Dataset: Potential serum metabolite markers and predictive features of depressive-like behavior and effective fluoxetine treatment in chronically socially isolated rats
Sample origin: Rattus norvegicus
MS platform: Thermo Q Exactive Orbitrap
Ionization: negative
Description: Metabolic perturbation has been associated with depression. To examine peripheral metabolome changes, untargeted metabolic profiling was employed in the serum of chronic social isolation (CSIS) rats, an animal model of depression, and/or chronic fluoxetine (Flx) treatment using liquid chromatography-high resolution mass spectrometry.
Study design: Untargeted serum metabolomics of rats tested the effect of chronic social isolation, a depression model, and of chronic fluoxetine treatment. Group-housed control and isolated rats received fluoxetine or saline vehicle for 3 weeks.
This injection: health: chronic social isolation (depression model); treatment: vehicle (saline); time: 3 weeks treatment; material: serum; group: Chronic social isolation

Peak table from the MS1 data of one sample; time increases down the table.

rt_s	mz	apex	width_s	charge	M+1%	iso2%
747	183.0054	1.9e4	231	-	-	-
751	86.0002	1.9e5	26	-	-	-
751	162.0782	1.7e5	13	-	-	-
751	308.0985	9.7e4	30	-	-	-
751	129.9769	8.7e4	24	-	-	-
751	230.0649	2.0e4	17	-	-	-
751	428.9610	1.8e4	17	-	-	-
751	148.9810	1.6e4	17	-	-	-
751	197.9636	9.1e3	13	-	-	-
754	201.0387	3.7e5	24	1	8	-
754	269.0877	3.6e5	27	-	-	-
754	227.1042	3.1e5	24	1	11	-
754	174.0028	2.8e5	20	-	-	-
754	307.1145	2.3e5	30	1	13	-
754	375.1020	4.7e4	30	-	-	-
754	295.0910	3.9e4	33	-	-	-
754	247.0436	3.8e4	43	-	-	-
754	172.9586	3.6e4	116	-	-	-
754	267.0721	2.2e4	70	-	-	-
754	858.4568	2.1e4	17	-	-	-
754	92.9286	2.0e4	13	-	-	-
754	496.9486	1.7e4	17	-	-	-
754	199.0230	9.5e3	17	-	-	-
754	172.9865	8.7e3	13	-	-	-
757	400.1118	5.6e4	17	-	-	-
757	281.1075	3.2e4	20	-	-	-
757	118.0061	1.5e4	40	-	-	-
757	568.3620	1.4e4	70	-	-	-
757	77.0144	1.0e4	50	-	-	-
761	128.0366	4.6e5	13	1	6	-
761	225.0499	3.5e5	13	-	-	-
761	141.0681	1.5e5	13	-	-	-
761	243.9680	6.0e4	63	-	-	-
761	300.1928	4.1e4	37	-	-	-
761	422.1267	4.1e4	10	-	-	-
761	93.0101	3.4e4	116	-	-	-
761	112.0166	2.3e4	192	-	-	-
761	167.0467	1.6e4	23	-	-	-
761	152.0363	1.1e4	30	-	-	-
761	165.0314	9.1e3	136	-	-	-
761	271.0922	8.2e3	36	-	-	-
764	147.0310	2.4e5	13	-	-	-
764	175.0867	2.4e5	10	-	-	-
764	149.0465	2.1e5	36	1	10	-
764	210.0655	1.9e5	10	-	-	-
764	157.0627	1.9e5	13	-	-	-
764	133.0154	1.6e5	13	-	-	-
764	105.0205	1.1e5	850	-	-	-
764	175.0732	1.1e5	13	-	-	-
764	310.0631	1.0e5	16	-	-	-
764	439.1530	9.6e4	10	-	-	-
764	221.0127	9.3e4	23	-	-	-
764	114.0573	7.9e4	13	-	-	-
764	187.0427	5.8e4	20	-	-	-
764	361.0222	3.8e4	16	-	-	-
764	171.9479	2.9e4	43	-	-	-
764	234.0442	2.5e4	13	-	-	-
764	429.1241	2.4e4	13	-	-	-
764	132.0759	1.5e4	36	-	-	-
764	181.0611	1.4e4	40	-	-	-
767	235.9264	1.0e5	13	-	-	-
767	270.0652	8.2e4	20	-	-	-
767	286.1019	7.6e4	16	-	-	-
767	232.0472	7.1e4	13	-	-	-
767	259.0657	5.9e4	16	-	-	-
767	633.2079	3.9e4	16	-	-	-
767	187.9425	3.7e4	13	-	-	-
767	148.9922	3.1e4	23	-	-	-
767	142.0520	2.4e4	228	-	-	-
767	152.0033	1.9e4	16	-	-	-
767	148.9198	1.6e4	37	-	-	-
767	115.0221	1.5e4	73	-	-	-
767	116.0447	1.3e4	80	-	-	-
767	186.0464	1.2e4	50	-	-	-
767	140.0113	9.6e3	26	-	-	-
767	162.0318	9.6e3	50	-	-	-
771	75.0089	4.8e5	30	-	-	-
771	149.9955	4.5e5	23	-	-	-
771	286.0600	3.6e5	30	1	8	3
771	89.0354	6.9e4	20	-	-	-
771	378.0507	3.6e4	16	-	-	-
771	126.0209	3.4e4	60	-	-	-
771	354.0465	2.9e4	30	-	-	-
771	171.0422	2.4e4	17	-	-	-
771	226.0838	2.2e4	16	-	-	-
771	284.1250	1.8e4	20	-	-	-
771	293.0991	1.5e4	30	-	-	-
771	215.0104	8.9e3	33	-	-	-
774	201.0387	3.8e5	13	-	-	-
774	116.9299	1.2e5	352	-	-	-
774	251.0772	4.3e4	73	-	-	-
774	832.8752	3.2e4	20	-	-	-
774	307.0644	1.5e4	36	-	-	-
774	588.3311	1.3e4	60	-	-	-
774	194.9974	1.1e4	20	-	-	-
777	632.2046	1.1e5	23	-	-	-
777	92.9286	2.6e4	60	-	-	-
777	94.9257	1.7e4	70	-	-	-
777	269.0261	1.4e4	17	-	-	-
777	259.0934	1.3e4	40	-	-	-
